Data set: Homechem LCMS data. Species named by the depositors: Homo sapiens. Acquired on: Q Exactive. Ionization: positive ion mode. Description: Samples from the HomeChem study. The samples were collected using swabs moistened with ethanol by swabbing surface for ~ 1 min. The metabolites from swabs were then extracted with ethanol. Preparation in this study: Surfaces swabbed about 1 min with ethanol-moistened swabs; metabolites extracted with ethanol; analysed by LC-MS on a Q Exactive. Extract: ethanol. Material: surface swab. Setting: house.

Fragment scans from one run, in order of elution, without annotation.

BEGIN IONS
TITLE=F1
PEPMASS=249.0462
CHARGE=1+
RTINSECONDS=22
129.003 645
143.019 492
147.014 999
155.019 420
159.014 269
161.030 284
173.030 383
177.025 190
189.025 473
249.046 462
END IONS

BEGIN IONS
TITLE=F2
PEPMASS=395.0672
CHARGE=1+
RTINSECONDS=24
145.035 270
169.035 999
181.035 270
187.045 911
199.045 363
213.025 299
231.035 375
275.025 989
287.024 430
293.036 240
END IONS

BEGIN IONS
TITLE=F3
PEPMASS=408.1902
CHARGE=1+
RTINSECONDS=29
137.060 232
162.092 316
167.070 999
180.102 250
193.110 434
210.113 928
211.097 411
220.134 238
224.130 192
390.190 321
END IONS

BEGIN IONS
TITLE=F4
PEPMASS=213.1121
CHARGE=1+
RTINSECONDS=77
107.086 87
111.081 151
151.076 86
153.091 105
167.035 83
167.070 92
169.086 185
177.091 93
195.102 189
213.110 999
END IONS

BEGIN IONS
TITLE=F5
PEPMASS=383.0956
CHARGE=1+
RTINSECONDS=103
89.060 45
144.153 52
317.278 54
383.094 999
END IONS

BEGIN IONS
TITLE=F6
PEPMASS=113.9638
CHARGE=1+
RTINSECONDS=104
90.948 999
108.958 184
113.964 371
END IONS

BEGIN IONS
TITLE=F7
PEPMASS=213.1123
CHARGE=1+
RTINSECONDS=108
107.049 697
111.080 304
135.081 251
140.047 987
153.091 999
155.070 836
163.039 665
167.071 355
195.102 291
213.111 653
END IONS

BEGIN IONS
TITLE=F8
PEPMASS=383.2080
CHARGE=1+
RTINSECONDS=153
216.980 23
221.028 21
234.990 94
237.021 39
239.037 43
307.154 20
325.162 48
365.156 15
365.195 162
383.207 999
END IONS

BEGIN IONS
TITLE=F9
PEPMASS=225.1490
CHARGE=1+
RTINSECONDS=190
95.049 233
99.044 312
109.065 147
119.086 140
137.096 196
139.076 127
149.096 185
189.128 149
207.138 727
225.147 999
END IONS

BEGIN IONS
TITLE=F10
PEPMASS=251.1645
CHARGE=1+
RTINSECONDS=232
93.070 166
99.044 215
107.086 121
109.065 158
123.081 180
133.101 130
135.081 131
175.112 224
233.154 196
251.163 999
END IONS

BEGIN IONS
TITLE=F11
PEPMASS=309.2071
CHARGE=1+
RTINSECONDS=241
93.070 233
99.044 391
107.086 230
121.101 221
123.081 271
125.096 230
163.112 262
205.123 451
291.195 491
309.205 999
END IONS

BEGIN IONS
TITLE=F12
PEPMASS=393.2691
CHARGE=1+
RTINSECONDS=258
93.070 442
99.044 502
107.086 594
109.065 596
123.081 544
125.096 681
127.112 532
149.097 433
163.112 437
393.265 999
END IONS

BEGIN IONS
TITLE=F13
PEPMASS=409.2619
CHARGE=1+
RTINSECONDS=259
83.049 223
85.065 187
95.086 171
99.044 280
107.086 247
109.065 229
123.080 214
125.096 278
127.112 201
409.257 999
END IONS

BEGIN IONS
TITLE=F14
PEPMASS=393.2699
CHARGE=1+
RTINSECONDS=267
99.044 626
107.086 599
109.065 578
123.081 673
125.096 741
127.112 884
135.081 639
205.123 834
233.115 856
393.264 999
END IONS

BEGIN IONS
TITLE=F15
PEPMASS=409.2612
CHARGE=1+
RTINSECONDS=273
83.049 502
93.070 455
99.044 466
107.086 557
109.065 549
119.086 448
123.081 502
125.096 752
149.096 494
409.266 999
END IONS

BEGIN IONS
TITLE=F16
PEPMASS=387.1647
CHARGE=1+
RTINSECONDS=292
81.070 50
83.086 50
123.081 58
136.922 130
154.932 390
172.943 999
190.954 723
323.120 160
341.131 779
359.142 128
END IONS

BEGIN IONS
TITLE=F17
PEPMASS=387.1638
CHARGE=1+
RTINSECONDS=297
97.101 47
107.086 53
136.922 142
154.932 431
172.943 999
190.954 656
323.121 256
341.131 896
359.142 99
364.147 51
END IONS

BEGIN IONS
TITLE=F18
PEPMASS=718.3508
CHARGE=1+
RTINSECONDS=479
85.101 35
95.086 42
109.101 35
121.065 39
125.096 28
172.956 209
216.982 999
247.206 47
291.232 67
718.353 32
END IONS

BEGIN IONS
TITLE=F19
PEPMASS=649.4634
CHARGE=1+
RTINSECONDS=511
81.070 47
95.086 55
109.102 66
191.886 37
273.054 39
393.225 75
477.353 114
489.355 102
582.965 39
649.467 999
END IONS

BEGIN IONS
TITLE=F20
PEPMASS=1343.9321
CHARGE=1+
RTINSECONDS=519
383.141 249
439.204 611
440.207 231
495.267 999
496.270 642
551.329 440
552.333 302
607.392 354
663.456 331
664.457 340
END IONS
